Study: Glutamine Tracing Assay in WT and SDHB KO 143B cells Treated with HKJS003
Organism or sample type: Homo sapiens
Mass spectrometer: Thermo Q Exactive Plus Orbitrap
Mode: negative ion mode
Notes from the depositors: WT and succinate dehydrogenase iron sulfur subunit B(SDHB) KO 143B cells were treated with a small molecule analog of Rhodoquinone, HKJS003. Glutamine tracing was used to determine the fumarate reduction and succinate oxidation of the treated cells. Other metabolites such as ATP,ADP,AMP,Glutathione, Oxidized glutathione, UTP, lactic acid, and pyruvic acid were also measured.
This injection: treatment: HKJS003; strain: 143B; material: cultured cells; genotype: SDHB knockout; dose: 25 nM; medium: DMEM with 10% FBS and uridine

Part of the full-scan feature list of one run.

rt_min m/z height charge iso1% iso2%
4.72 117.020 6.5e4 - - -
4.72 176.046 5.8e4 - - -
4.72 199.073 5.2e4 - - -
4.75 148.006 1.0e5 - - -
4.75 173.071 5.1e4 - - -
4.77 166.017 4.3e5 - - -
4.77 163.039 6.8e4 - - -
4.77 484.155 5.0e4 - - -
4.79 129.091 4.1e5 - - -
4.79 131.047 1.1e5 - - -
4.80 405.164 7.6e4 1 27 -
4.82 425.121 1.3e5 - - -
4.82 235.072 1.2e5 - - -
4.82 144.066 1.1e5 - - -
4.82 164.081 9.3e4 - - -
4.82 89.036 7.4e4 - - -
4.82 87.039 5.2e4 - - -
4.84 133.991 3.5e5 - - -
4.84 216.088 2.3e5 - - -
4.84 113.060 5.4e4 - - -
4.84 213.149 5.1e4 - - -
4.87 146.045 4.1e5 - - -
4.87 136.990 3.1e5 - - -
4.87 164.065 1.9e5 - - -
4.87 289.068 8.4e4 - - -
4.87 72.008 8.1e4 - - -
4.87 117.018 7.6e4 - - -
4.87 164.058 7.4e4 - - -
4.87 326.125 7.2e4 - - -
4.87 144.110 6.1e4 - - -
4.87 137.966 6.0e4 - - -
4.87 134.894 6.0e4 - - -
4.87 155.035 5.0e4 - - -
4.87 179.056 4.9e4 - - -
4.87 495.118 6.7e4 - - -
4.89 110.024 2.4e5 - - -
4.89 583.270 2.1e5 - - -
4.89 541.223 1.7e5 - - -
4.89 434.142 1.4e5 1 16 -
4.89 570.258 1.1e5 - - -
4.89 180.066 8.7e4 - - -
4.89 274.112 7.8e4 - - -
4.89 206.163 7.1e4 - - -
4.89 178.017 6.8e4 - - -
4.89 180.033 6.6e4 - - -
4.89 452.105 6.2e4 - - -
4.89 140.071 6.1e4 - - -
4.89 281.018 5.5e4 - - -
4.89 487.132 1.7e5 1 26 -
4.91 351.133 2.8e5 1 22 4
4.91 265.044 2.5e5 1 17 -
4.91 204.064 2.0e5 - - -
4.91 165.068 1.6e5 - - -
4.91 430.123 1.6e5 1 26 -
4.91 556.242 1.4e5 1 21 -
4.91 142.050 1.3e5 - - -
4.91 140.034 9.5e4 - - -
4.91 152.034 9.5e4 - - -
4.91 100.932 5.8e4 - - -
4.91 200.173 5.1e4 - - -
4.92 569.254 4.0e5 - - -
4.92 617.185 6.5e4 1 26 -
4.92 385.071 5.8e4 - - -
4.92 481.194 5.0e4 1 18 -
4.94 200.056 2.2e5 - - -
4.94 584.273 7.2e4 - - -
4.94 137.986 6.7e4 - - -
4.94 542.226 5.3e4 - - -
4.94 115.919 5.0e4 - - -
4.96 308.063 8.0e4 - - -
4.96 391.125 6.7e4 1 42 -
4.96 162.055 5.6e4 - - -
4.96 153.091 5.0e4 - - -
4.97 338.037 1.2e5 - - -
4.99 117.019 1.0e5 - - -
4.99 188.057 8.9e4 - - -
4.99 120.019 7.7e4 - - -
4.99 153.030 6.7e4 - - -
4.99 108.044 6.6e4 - - -
4.99 135.019 6.0e4 - - -
4.99 223.073 5.9e4 - - -
4.99 173.117 5.5e4 - - -
4.99 145.086 5.4e4 - - -
4.99 143.034 5.3e4 - - -
4.99 425.014 5.3e4 - - -
5.01 225.089 1.7e5 - - -
5.01 214.073 1.4e5 - - -
5.01 212.094 1.1e5 - - -
5.01 156.056 1.1e5 - - -
5.01 94.003 1.0e5 - - -
5.01 174.078 1.0e5 - - -
5.01 191.093 9.1e4 - - -
5.01 211.073 7.8e4 - - -
5.01 205.072 7.4e4 - - -
5.01 176.082 7.2e4 - - -
5.01 147.030 6.9e4 - - -
5.01 224.094 6.3e4 - - -
5.01 158.035 6.2e4 - - -
5.01 104.024 6.2e4 - - -
5.01 310.029 6.0e4 - - -
5.01 176.046 6.0e4 - - -
5.01 242.104 5.8e4 - - -
5.01 188.093 5.8e4 - - -
5.01 252.100 5.7e4 - - -
5.01 176.057 5.5e4 - - -
5.03 90.026 2.7e5 - - -
5.03 115.014 6.5e4 - - -
5.06 305.037 7.5e4 - - -
5.06 245.078 5.0e4 - - -
5.08 117.927 5.7e4 - - -
5.08 179.056 5.7e4 - - -
5.08 97.003 5.1e4 - - -
5.11 249.049 1.7e5 1 11 -
5.11 71.012 1.4e5 - - -
5.11 92.033 1.1e5 - - -
5.13 154.946 1.6e5 - - -
5.13 122.071 5.8e4 - - -
5.13 173.957 5.7e4 - - -
5.13 83.013 5.1e4 - - -
5.15 75.007 3.4e5 - - -
5.15 194.905 1.9e5 - - -
5.18 292.140 8.0e4 - - -
5.18 133.065 5.6e4 - - -
5.20 89.050 3.9e5 - - -
5.20 189.057 2.2e5 - - -
5.20 213.089 1.8e5 - - -
5.20 162.959 1.7e5 - - -
5.20 196.062 1.2e5 - - -
5.20 162.078 1.0e5 - - -
5.20 194.939 9.0e4 - - -
5.20 178.902 7.6e4 - - -
5.20 159.030 6.7e4 - - -
5.20 155.035 6.0e4 - - -
5.20 198.954 5.3e4 - - -
5.20 168.049 5.2e4 - - -
5.20 188.939 5.2e4 - - -
5.20 162.030 5.2e4 - - -
5.20 97.028 4.9e4 - - -
5.23 92.033 3.5e5 - - -
5.23 136.051 3.3e5 - - -
5.23 221.012 1.1e5 - - -
5.23 188.057 9.2e4 - - -
5.23 158.071 8.8e4 - - -
5.23 228.932 8.1e4 - - -
5.23 287.990 7.3e4 - - -
5.23 270.976 2.6e5 - - -
5.23 288.986 2.4e5 - - -
5.25 122.966 8.4e4 - - -
5.25 269.979 8.2e4 - - -
5.25 133.030 6.4e4 - - -
5.25 180.989 5.4e4 - - -
5.25 155.070 5.3e4 - - -
5.27 71.012 2.7e5 - - -
5.27 116.034 1.1e5 - - -
5.30 146.045 3.1e5 - - -
5.30 115.020 1.8e5 - - -
5.30 192.997 1.5e5 - - -
5.30 190.050 9.2e4 - - -
5.32 226.083 1.2e5 1 26 -
5.32 113.023 6.5e4 - - -
5.32 153.091 5.9e4 - - -
5.32 155.107 5.5e4 - - -
5.35 103.039 1.9e5 - - -
5.35 552.297 5.1e4 - - -
5.37 119.060 1.6e5 - - -
5.37 98.035 1.3e5 - - -
5.37 193.073 9.8e4 - - -
5.37 126.030 9.0e4 - - -
5.37 72.992 7.2e4 - - -
5.37 141.066 6.5e4 - - -
5.37 95.060 6.3e4 - - -
5.37 126.019 5.9e4 - - -
5.37 108.032 5.3e4 - - -
5.39 146.035 3.4e5 - - -
5.39 215.064 2.4e5 - - -
5.39 235.953 2.2e5 - - -
5.39 108.038 2.2e5 - - -
5.39 117.020 2.2e5 - - -
5.39 76.003 2.1e5 - - -
5.39 140.046 1.7e5 - - -
5.39 239.105 1.5e5 - - -
5.39 135.067 1.4e5 - - -
5.39 159.030 1.4e5 - - -
5.39 211.073 1.2e5 - - -
5.39 162.030 1.2e5 - - -
5.39 162.078 1.2e5 - - -
5.39 135.019 1.1e5 - - -
5.39 158.035 1.1e5 - - -
5.39 240.089 1.1e5 - - -
5.39 203.057 1.0e5 - - -
5.39 158.054 9.7e4 - - -
5.39 143.035 9.6e4 - - -
5.39 153.030 9.5e4 - - -
5.39 185.046 8.1e4 - - -
5.39 219.088 7.7e4 - - -
5.39 197.083 7.3e4 - - -
5.39 266.116 7.3e4 - - -
5.39 190.062 7.2e4 - - -
5.39 317.102 6.6e4 - - -
5.39 152.001 6.3e4 - - -
